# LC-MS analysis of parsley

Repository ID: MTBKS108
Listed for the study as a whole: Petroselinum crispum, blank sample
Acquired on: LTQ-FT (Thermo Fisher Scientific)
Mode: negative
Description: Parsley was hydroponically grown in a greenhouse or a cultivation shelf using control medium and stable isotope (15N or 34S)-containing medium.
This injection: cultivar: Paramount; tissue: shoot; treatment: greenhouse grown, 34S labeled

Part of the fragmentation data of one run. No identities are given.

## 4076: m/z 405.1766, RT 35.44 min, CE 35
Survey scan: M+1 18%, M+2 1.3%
- tall [above 30% of base peak]: 345.2177; 363.2259
- short [below 10%]: 153.0666; 160.9901; 164.9815; 183.0583; 201.1342; 220.9113; 241.1468; 243.0611; 249.1199; 285.2722; 288.0963; 317.2659; 359.3311; 361.3078; 369.0399; 387.2213

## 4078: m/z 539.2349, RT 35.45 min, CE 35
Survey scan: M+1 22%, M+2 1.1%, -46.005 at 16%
- tall [above 30% of base peak]: 493.2877
- medium [10-30%]: 215.1542; 377.2742
- short [below 10%]: 257.1435; 286.9898; 317.2579; 329.0885; 341.1826; 359.1680; 363.2437; 397.1927; 417.1005; 495.2586; 520.5618; 521.3293

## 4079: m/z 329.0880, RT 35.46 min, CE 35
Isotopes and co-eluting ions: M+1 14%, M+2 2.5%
- tall [above 30% of base peak]: 197.0023; 208.9984
- medium [10-30%]: 239.1123
- short [below 10%]: 167.0686; 182.0762; 281.2461; 311.1644

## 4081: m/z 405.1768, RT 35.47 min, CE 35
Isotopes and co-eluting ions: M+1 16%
- tall [above 30% of base peak]: 345.2513; 363.1512
- medium [10-30%]: 161.0381; 317.0577
- short [below 10%]: 165.0951; 183.1728; 220.8473; 241.0427; 254.1065; 273.2524; 285.0651; 298.8907; 327.2868; 357.1517; 359.3454; 361.2541; 367.2931; 387.2645

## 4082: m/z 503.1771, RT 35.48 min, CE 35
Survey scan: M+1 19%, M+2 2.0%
- tall [above 30% of base peak]: 443.2220; 461.1138; 485.2853
- medium [10-30%]: 174.9760; 327.1723; 385.1672; 397.1270; 457.0664; 459.3898; 467.2614
- short [below 10%]: 156.9617; 161.0721; 193.1238; 234.9909; 371.2218; 427.3910; 441.0567; 458.2675

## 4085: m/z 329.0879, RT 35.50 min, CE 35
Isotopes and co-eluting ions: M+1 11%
- tall [above 30% of base peak]: 197.1143; 208.9750
- medium [10-30%]: 239.0336
- short [below 10%]: 167.1647; 182.0526; 311.1880

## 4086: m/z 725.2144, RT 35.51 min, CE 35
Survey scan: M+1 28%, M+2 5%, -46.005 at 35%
- tall [above 30% of base peak]: 516.9758; 678.9565; 680.2166; 681.1530
- medium [10-30%]: 299.0898; 447.3193; 469.7850; 548.3102; 549.2697; 706.3145; 707.1894
- short [below 10%]: 277.0785; 457.3745; 543.5626; 545.5013; 563.3265; 639.5207; 672.3504

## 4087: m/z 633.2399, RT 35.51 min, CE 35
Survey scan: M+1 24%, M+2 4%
- tall [above 30% of base peak]: 285.1834; 587.0628
- medium [10-30%]: 331.1787; 513.4285; 542.9393; 573.2714; 576.0868; 589.2721; 615.1830
- short [below 10%]: 412.9995; 435.2932; 458.0530; 470.2760; 503.4158; 508.9952; 585.3876; 591.1077; 597.2104

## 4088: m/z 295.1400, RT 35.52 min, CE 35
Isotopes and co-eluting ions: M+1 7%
- tall [above 30% of base peak]: 100.9359; 104.9873
- medium [10-30%]: 193.1416
- short [below 10%]: 102.8624; 118.8937; 189.1145; 207.0276; 221.2505; 222.9804; 233.1388; 249.0128; 251.1027; 252.0901; 253.1930; 277.0840

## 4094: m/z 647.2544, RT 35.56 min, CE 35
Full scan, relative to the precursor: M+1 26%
- tall [above 30% of base peak]: 285.0982; 299.1649; 443.1661; 603.1425; 629.0640
- medium [10-30%]: 337.0780; 601.1415; 611.2465
- short [below 10%]: 339.2183; 445.2809; 479.3282; 485.0921; 505.1276; 549.5292; 555.2401; 563.3774; 579.1686; 586.4675

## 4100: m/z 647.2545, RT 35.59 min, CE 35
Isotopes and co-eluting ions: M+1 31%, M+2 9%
- tall [above 30% of base peak]: 299.1857; 443.2000; 509.2409; 611.3988; 629.2833
- medium [10-30%]: 235.2160; 323.0764; 445.2135; 465.0381; 485.3733; 507.2346; 513.1332; 527.3394; 561.0829; 563.3254; 601.2343; 603.1118; 632.5572

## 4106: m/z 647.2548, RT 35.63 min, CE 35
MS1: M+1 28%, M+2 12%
- tall [above 30% of base peak]: 443.1706; 509.1425; 602.9666; 629.2396
- medium [10-30%]: 277.0069; 299.0890; 337.0914; 485.2654; 611.2455
- short [below 10%]: 189.1533; 267.0669; 305.3344; 353.3254; 425.0753; 445.1741; 567.4192; 585.0798; 637.8293

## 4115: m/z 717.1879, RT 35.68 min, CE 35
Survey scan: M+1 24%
- tall [above 30% of base peak]: 299.0687; 417.1854; 457.9395; 554.9974; 698.6091; 699.2110
- medium [10-30%]: 235.0370; 251.3146; 287.0175; 464.8807; 495.0236; 520.1008; 541.1955; 577.8295; 583.3865; 594.8230; 673.9965; 685.4195

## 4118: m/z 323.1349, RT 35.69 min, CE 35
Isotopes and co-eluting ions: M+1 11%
- tall [above 30% of base peak]: 100.9962; 113.0539; 118.8737; 143.0023; 160.9639; 178.9368
- medium [10-30%]: 131.0189; 148.9288
- short [below 10%]: 96.8945; 114.9827; 124.9119; 183.8273; 235.0557; 263.1018; 279.1650; 305.2758

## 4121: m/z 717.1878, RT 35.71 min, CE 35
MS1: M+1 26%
- tall [above 30% of base peak]: 299.3014; 304.3139; 379.1359; 391.0449; 417.2135; 518.9579; 540.4832; 555.0052; 596.1358; 601.4273; 617.2496; 654.8270; 671.0997; 698.3249; 699.3796
- medium [10-30%]: 300.3182; 353.1765; 673.6038

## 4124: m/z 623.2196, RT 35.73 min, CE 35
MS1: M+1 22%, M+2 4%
- tall [above 30% of base peak]: 299.1686; 347.0615; 461.0447; 485.1843
- medium [10-30%]: 323.0220
- short [below 10%]: 221.0151; 239.9373; 248.9323; 273.2081; 285.0184; 298.2876; 313.1793; 341.1615; 353.1972; 447.3198; 563.4370; 587.4805; 605.3581

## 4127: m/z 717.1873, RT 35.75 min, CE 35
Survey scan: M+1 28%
- tall [above 30% of base peak]: 555.5002; 673.3397; 685.1520; 698.3983; 699.4498
- medium [10-30%]: 335.4050; 375.3451; 416.8881; 495.4018; 497.3615; 554.1909; 579.1888; 603.4199; 628.1914; 640.6645; 681.2908; 683.0511; 687.6769

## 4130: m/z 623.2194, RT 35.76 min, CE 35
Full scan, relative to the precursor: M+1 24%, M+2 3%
- tall [above 30% of base peak]: 347.1451; 461.1655; 485.1614
- medium [10-30%]: 298.1419; 299.1279
- short [below 10%]: 220.9885; 247.1018; 255.2351; 268.9664; 273.0543; 283.7795; 287.2767; 313.2734; 323.3212; 365.1206; 503.2859; 563.5602; 576.8563

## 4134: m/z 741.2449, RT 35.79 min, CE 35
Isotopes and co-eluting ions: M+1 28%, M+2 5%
- tall [above 30% of base peak]: 579.1670; 603.2766
- medium [10-30%]: 441.1717
- short [below 10%]: 323.1902; 417.1398; 418.1918; 419.2220; 440.0839; 447.3352; 453.3434; 489.4333; 563.4321; 578.5601; 625.3588; 722.1937; 723.4686

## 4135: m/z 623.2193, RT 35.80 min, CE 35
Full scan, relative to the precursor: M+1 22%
- tall [above 30% of base peak]: 460.8616; 485.1043
- medium [10-30%]: 272.8477; 299.1392; 347.1831; 503.0841
- short [below 10%]: 306.7935; 313.2852; 323.1518; 341.3110; 353.3438; 397.2257; 411.0004; 413.9342; 491.2888; 503.8690; 545.3953; 581.2779

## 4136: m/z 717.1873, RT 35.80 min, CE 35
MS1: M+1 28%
- tall [above 30% of base peak]: 419.9570; 537.3012; 556.1257; 589.5370; 595.5558; 708.4756
- medium [10-30%]: 379.2358; 555.4490; 673.4721

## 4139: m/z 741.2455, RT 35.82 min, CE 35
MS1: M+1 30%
- tall [above 30% of base peak]: 579.2473; 603.1884
- medium [10-30%]: 441.1784
- short [below 10%]: 285.1466; 322.8456; 417.7289; 419.3895; 439.2820; 455.1554; 565.7216; 597.3583; 643.3818; 723.1638; 723.8402

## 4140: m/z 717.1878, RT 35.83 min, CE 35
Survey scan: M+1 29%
- tall [above 30% of base peak]: 254.1814; 354.2798; 432.3097; 454.4340; 553.2183; 586.0389; 673.5920; 682.6971
- medium [10-30%]: 539.8734; 631.6540

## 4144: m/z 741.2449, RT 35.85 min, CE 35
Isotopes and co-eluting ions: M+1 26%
- tall [above 30% of base peak]: 579.2529; 603.1892
- medium [10-30%]: 441.1725
- short [below 10%]: 323.1257; 411.1415; 417.2390; 418.3832; 419.2407; 578.6354; 625.3067; 711.4242; 723.3120

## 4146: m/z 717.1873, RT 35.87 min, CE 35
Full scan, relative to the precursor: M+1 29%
- tall [above 30% of base peak]: 601.4290; 635.4180; 673.2376; 682.3057; 699.2375; 700.4222
- medium [10-30%]: 417.1440; 454.1357; 541.3900; 555.2789; 669.9680; 674.1823

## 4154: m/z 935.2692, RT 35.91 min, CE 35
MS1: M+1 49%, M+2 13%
- tall [above 30% of base peak]: 470.2533; 611.4069; 662.4737; 691.4403; 721.2074
- medium [10-30%]: 394.1188

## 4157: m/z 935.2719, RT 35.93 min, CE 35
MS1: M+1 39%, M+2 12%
- tall [above 30% of base peak]: 773.5728

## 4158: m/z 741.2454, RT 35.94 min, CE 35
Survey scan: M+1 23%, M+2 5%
- tall [above 30% of base peak]: 580.2588; 604.1760
- medium [10-30%]: 441.2170; 579.1160; 603.3066; 723.8292
- short [below 10%]: 382.1963; 408.3237; 416.8730; 419.2878; 420.3046; 442.1054; 453.2462; 479.1758; 548.5959; 627.1363; 638.5089; 679.3414

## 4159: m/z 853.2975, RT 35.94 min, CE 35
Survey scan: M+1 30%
- tall [above 30% of base peak]: 393.1801; 495.1779; 505.2924; 535.0828; 677.4113; 691.0139; 697.8670; 713.4774; 714.1931; 763.4545; 809.0142; 817.2960
- medium [10-30%]: 445.3736; 487.0396; 626.7405; 765.3718; 835.7527

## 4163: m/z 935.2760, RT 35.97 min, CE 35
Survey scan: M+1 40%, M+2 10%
- tall [above 30% of base peak]: 589.3632; 611.2883

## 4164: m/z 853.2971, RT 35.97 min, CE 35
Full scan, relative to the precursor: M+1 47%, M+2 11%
- tall [above 30% of base peak]: 506.4858; 677.3867; 691.3480
- medium [10-30%]: 328.2908; 435.1389; 478.0312; 495.1414; 553.0325; 673.5336; 793.4412; 835.1700

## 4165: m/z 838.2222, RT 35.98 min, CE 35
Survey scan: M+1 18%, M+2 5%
- tall [above 30% of base peak]: 416.8730; 420.1708; 617.1389; 642.5267; 715.2620; 748.5361; 794.2259
- medium [10-30%]: 419.3256; 508.4930; 641.4310; 705.5230; 821.3355

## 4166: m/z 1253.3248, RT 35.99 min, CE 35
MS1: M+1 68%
- tall [above 30% of base peak]: 1029.1833; 1209.2600

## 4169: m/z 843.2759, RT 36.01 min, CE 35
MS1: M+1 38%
- tall [above 30% of base peak]: 824.2592; 825.3032
- medium [10-30%]: 359.0230; 377.4175; 417.1881; 517.2845; 556.8153; 681.2576; 711.3135; 799.4361; 800.2097
- short [below 10%]: 285.0088; 360.1552; 475.2340; 505.4433; 577.0895; 639.0323; 705.4416

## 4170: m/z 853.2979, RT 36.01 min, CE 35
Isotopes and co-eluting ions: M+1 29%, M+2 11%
- tall [above 30% of base peak]: 470.1045; 676.9531; 691.4623; 817.1367; 831.8823
- medium [10-30%]: 660.1260; 835.7471

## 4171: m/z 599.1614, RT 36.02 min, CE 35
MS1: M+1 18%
- tall [above 30% of base peak]: 555.1423; 581.2808
- medium [10-30%]: 298.9696; 357.3282; 437.3730; 513.1842
- short [below 10%]: 358.3235; 389.3544; 458.9521; 461.2491; 467.4300; 470.4372; 482.2199; 495.4080; 505.2377; 511.3666; 512.4527; 563.2331

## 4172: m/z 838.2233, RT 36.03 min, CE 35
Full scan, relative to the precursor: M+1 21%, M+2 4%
- tall [above 30% of base peak]: 677.5864; 705.4583; 794.4462; 808.5938
- medium [10-30%]: 301.0048; 308.2495; 514.1037; 535.0646; 556.3932; 641.1953; 819.3610; 820.4670

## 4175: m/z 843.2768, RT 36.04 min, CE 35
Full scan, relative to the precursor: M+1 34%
- tall [above 30% of base peak]: 667.2434; 799.3874; 805.4644; 824.3888; 825.3929
- medium [10-30%]: 323.2592; 417.0480; 443.2297; 471.3126; 505.1859; 531.1187; 534.4463; 659.3931; 681.2051; 707.1486; 710.1907; 736.4976; 783.0325

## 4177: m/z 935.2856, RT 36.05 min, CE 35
- tall [above 30% of base peak]: 803.3046; 917.4310

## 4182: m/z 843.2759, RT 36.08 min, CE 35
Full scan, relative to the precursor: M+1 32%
- tall [above 30% of base peak]: 425.2474; 799.2100; 824.5037; 825.4637
- medium [10-30%]: 274.0988; 417.0255; 443.0286; 543.0204; 557.3637; 577.0698; 649.3860; 665.5666; 695.1553; 711.3550; 753.2523; 775.3737; 795.4391
- short [below 10%]: 782.5566

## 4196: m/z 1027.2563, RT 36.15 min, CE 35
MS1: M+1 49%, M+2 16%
- tall [above 30% of base peak]: 447.5086; 1004.9200; 1009.3534

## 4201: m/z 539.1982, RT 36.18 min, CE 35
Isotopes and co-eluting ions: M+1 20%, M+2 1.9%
- tall [above 30% of base peak]: 377.1479
- medium [10-30%]: 215.1647; 317.1168
- short [below 10%]: 257.2017; 287.1346; 341.2729; 359.2428; 363.3550; 493.4307

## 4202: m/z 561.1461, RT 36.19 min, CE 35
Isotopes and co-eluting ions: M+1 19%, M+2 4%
- tall [above 30% of base peak]: 517.1843

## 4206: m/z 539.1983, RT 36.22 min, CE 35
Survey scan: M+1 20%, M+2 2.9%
- tall [above 30% of base peak]: 377.1522
- medium [10-30%]: 215.1790; 317.2007
- short [below 10%]: 257.1839; 287.0457; 341.2274; 359.2710; 363.3459; 493.2485; 521.1268

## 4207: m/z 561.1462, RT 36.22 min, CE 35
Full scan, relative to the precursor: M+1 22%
- tall [above 30% of base peak]: 517.1776
- short [below 10%]: 193.1385

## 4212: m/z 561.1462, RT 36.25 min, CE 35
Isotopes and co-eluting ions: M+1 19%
- tall [above 30% of base peak]: 517.1628
- short [below 10%]: 193.0699

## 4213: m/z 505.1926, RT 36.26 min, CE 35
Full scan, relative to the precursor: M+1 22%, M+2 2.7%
- tall [above 30% of base peak]: 175.0228; 399.2401; 445.2704; 487.2726
- medium [10-30%]: 157.1270; 167.1751; 173.0066; 385.1223; 387.1949; 415.1523; 425.2575; 429.1269; 459.3418; 469.2803; 473.1326; 486.5074
- short [below 10%]: 337.1715; 443.3024

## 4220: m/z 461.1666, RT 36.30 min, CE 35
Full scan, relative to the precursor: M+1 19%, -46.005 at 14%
- tall [above 30% of base peak]: 179.0312; 414.9525
- short [below 10%]: 146.0865; 161.0843; 164.0947; 235.1770; 298.1641; 299.0341; 329.3208; 443.4228

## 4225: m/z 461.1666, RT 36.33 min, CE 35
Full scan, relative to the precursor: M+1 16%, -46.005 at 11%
- tall [above 30% of base peak]: 179.1183; 415.0457
- short [below 10%]: 146.0689; 161.0589; 164.0689; 235.0503; 298.1743; 299.2030; 301.1560; 313.2647; 329.2826; 417.3458

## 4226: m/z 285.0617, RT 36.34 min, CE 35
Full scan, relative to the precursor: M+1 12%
- tall [above 30% of base peak]: 152.9592
- short [below 10%]: 108.9674

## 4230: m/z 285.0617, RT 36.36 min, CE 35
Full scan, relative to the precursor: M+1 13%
- tall [above 30% of base peak]: 152.9971
- short [below 10%]: 109.0817

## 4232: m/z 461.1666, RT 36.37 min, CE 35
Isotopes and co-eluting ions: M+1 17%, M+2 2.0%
- tall [above 30% of base peak]: 179.0492; 415.0818
- medium [10-30%]: 299.0475
- short [below 10%]: 146.0418; 161.0176; 164.0720; 235.1449; 296.9608; 298.0801; 301.2379; 313.2014; 329.3517; 341.2955; 371.0494; 417.2206; 443.1394

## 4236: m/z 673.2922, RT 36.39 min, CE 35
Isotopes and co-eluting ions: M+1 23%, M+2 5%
- tall [above 30% of base peak]: 293.1658; 575.2275
- medium [10-30%]: 455.1379
- short [below 10%]: 473.2352; 485.1750; 493.4038; 553.0414; 607.0947; 628.9847; 655.3590

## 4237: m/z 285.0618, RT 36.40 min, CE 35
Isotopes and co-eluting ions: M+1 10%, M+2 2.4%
- tall [above 30% of base peak]: 152.9375
- short [below 10%]: 109.0297; 151.9206

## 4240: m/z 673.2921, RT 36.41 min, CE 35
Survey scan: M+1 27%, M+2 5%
- tall [above 30% of base peak]: 293.1460; 575.2709
- medium [10-30%]: 455.2171
- short [below 10%]: 485.0103; 553.0343; 557.2093; 583.1925; 655.1751

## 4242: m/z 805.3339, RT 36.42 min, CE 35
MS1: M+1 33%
- tall [above 30% of base peak]: 511.0869
- medium [10-30%]: 256.9706; 425.3095; 439.0006; 509.2272; 510.0709; 691.3284; 742.1560; 761.3878; 785.2288; 787.1721
- short [below 10%]: 422.1212; 463.3944; 479.1672; 541.0352; 625.3513; 638.0873; 673.2831

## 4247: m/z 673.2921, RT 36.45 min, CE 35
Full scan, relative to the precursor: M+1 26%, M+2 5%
- tall [above 30% of base peak]: 293.2266; 575.2155
- short [below 10%]: 455.1644; 473.0630; 485.2366; 553.2369; 654.3306; 655.3159

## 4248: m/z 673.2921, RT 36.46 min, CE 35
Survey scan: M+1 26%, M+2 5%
- tall [above 30% of base peak]: 576.2234
- short [below 10%]: 293.3345; 306.1164; 309.0783; 455.1321; 456.2650; 467.1643; 473.7352; 504.5287; 552.8972; 554.3378; 573.4020; 584.4074; 587.4320; 594.4248; 630.2308; 656.2027

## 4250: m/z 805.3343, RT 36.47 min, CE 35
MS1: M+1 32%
- tall [above 30% of base peak]: 511.1343
- medium [10-30%]: 425.2764; 448.1216; 483.3821; 761.3407; 787.3113
- short [below 10%]: 346.1412; 387.2096; 421.3165; 423.0615; 438.8506; 458.0427; 505.4092; 510.1183; 512.1995; 550.3314; 643.3897; 775.3182

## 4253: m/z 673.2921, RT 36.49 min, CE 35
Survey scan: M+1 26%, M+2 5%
- tall [above 30% of base peak]: 576.2992
- short [below 10%]: 290.9088; 293.1945; 294.2601; 412.1617; 456.2926; 507.2701; 512.1604; 543.3267; 553.0809; 554.1668; 558.3978; 587.8754; 621.3746; 628.4283; 630.0405; 656.2606

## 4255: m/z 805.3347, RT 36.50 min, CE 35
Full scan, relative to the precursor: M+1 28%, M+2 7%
- tall [above 30% of base peak]: 293.2659; 511.2131; 761.0836
- medium [10-30%]: 346.4104; 510.5231; 628.9987; 641.0871; 643.2846; 673.1132; 691.3250; 723.7792; 743.6534; 745.2505; 785.4609
- short [below 10%]: 305.2213; 685.0866; 786.3443; 787.4865

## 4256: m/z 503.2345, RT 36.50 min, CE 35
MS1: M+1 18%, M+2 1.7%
- tall [above 30% of base peak]: 457.2987
- medium [10-30%]: 485.2199
- short [below 10%]: 173.9895; 179.1246; 222.8896; 233.1522; 245.1357; 295.0715; 323.3166; 337.2662; 341.1821; 365.1761; 413.1967; 431.3149; 443.3008; 459.1935; 465.3496; 467.1907

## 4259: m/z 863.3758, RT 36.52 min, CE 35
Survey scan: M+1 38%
- tall [above 30% of base peak]: 345.2618; 417.0247; 545.2771; 569.3615; 687.3840; 747.4832; 763.1893; 776.4866; 801.7531; 819.2625; 845.3245
- medium [10-30%]: 293.3477; 375.6625; 476.1879; 482.2577; 483.4839; 515.3577; 783.4091

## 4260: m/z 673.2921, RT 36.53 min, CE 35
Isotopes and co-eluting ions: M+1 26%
- tall [above 30% of base peak]: 576.1970
- short [below 10%]: 393.2314; 408.0330; 453.1227; 455.4542; 456.1102; 554.0792; 558.3657; 566.2416; 583.9604; 594.2358; 620.0814; 628.2775; 629.8061; 630.5026; 642.3387; 655.3953; 656.3074

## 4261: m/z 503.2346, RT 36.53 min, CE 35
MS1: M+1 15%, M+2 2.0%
- tall [above 30% of base peak]: 457.1610
- short [below 10%]: 179.0000; 233.1097; 245.2544; 277.1882; 323.1637; 337.1990; 341.2098; 372.3254; 413.4062; 414.9507; 415.9198; 425.2794; 429.3168; 443.2335; 459.1580; 465.2564; 485.2024

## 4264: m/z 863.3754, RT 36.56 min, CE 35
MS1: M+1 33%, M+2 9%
- tall [above 30% of base peak]: 463.0734; 483.0669; 505.1853; 510.5283; 543.0615; 567.3093; 569.1666; 687.3923; 723.3659; 725.9789; 732.4697; 772.9052; 819.6075; 845.1650
- medium [10-30%]: 525.2979; 561.2427; 619.1389; 740.0104

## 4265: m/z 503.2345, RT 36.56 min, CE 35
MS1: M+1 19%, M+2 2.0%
- tall [above 30% of base peak]: 457.3066
- medium [10-30%]: 323.1884; 443.1683; 485.0135
- short [below 10%]: 179.1290; 220.9160; 233.1526; 263.1243; 293.2173; 327.1159; 341.2888; 357.1780; 383.1209; 385.1718; 413.1190; 425.1478; 459.1427; 467.2258

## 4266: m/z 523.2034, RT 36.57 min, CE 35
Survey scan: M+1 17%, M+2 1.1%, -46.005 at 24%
- tall [above 30% of base peak]: 477.1968
- short [below 10%]: 343.2874; 361.2139; 487.2374; 504.3456; 505.2869

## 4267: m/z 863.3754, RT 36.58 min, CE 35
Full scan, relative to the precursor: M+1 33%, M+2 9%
- tall [above 30% of base peak]: 462.4106; 778.1279; 801.0736; 820.1948
- medium [10-30%]: 437.8713; 521.9880; 527.0731; 687.0700; 766.7122; 834.5063
- short [below 10%]: 305.1929; 346.0608; 461.0803; 483.0897; 565.4913; 741.4893; 744.3973; 802.4431

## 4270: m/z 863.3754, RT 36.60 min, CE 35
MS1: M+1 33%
- tall [above 30% of base peak]: 393.0609; 483.2684; 687.3062; 715.5938; 726.2935; 731.4801; 845.5089
- medium [10-30%]: 299.0975; 310.9344; 419.2158; 505.3542; 521.1390; 528.1790; 561.1206; 568.9642; 644.4916; 698.1993; 820.1680

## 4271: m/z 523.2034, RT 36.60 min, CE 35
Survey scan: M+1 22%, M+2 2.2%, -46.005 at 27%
- tall [above 30% of base peak]: 477.1970
- short [below 10%]: 325.1776; 343.2021; 361.1856; 435.0417; 462.3630; 463.2255; 504.2325; 505.2781

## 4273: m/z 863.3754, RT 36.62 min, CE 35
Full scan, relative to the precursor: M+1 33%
- tall [above 30% of base peak]: 308.1451; 421.3156; 462.3148; 483.4201; 639.1342; 756.3616; 774.3891; 778.2180; 782.3387; 801.2161; 820.2011; 846.4488
- medium [10-30%]: 444.4722; 584.2482; 585.5123; 673.6163; 684.4961; 766.3203

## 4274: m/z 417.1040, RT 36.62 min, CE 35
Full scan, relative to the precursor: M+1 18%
- tall [above 30% of base peak]: 152.0279; 241.0986; 285.0908
- medium [10-30%]: 151.0054; 153.0210; 163.1318; 179.0384; 267.0887; 399.1466
- short [below 10%]: 177.1064; 207.0983; 219.0804; 223.0348; 225.0984; 236.1357; 254.2060; 373.2388; 380.3424

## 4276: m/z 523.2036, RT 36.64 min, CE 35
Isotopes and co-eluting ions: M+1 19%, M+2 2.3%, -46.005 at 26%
- tall [above 30% of base peak]: 477.1883
- short [below 10%]: 182.9910; 184.0985; 325.3820; 343.2161; 346.2084; 361.1567; 463.3578; 486.5953; 487.2913; 504.2518; 505.3005
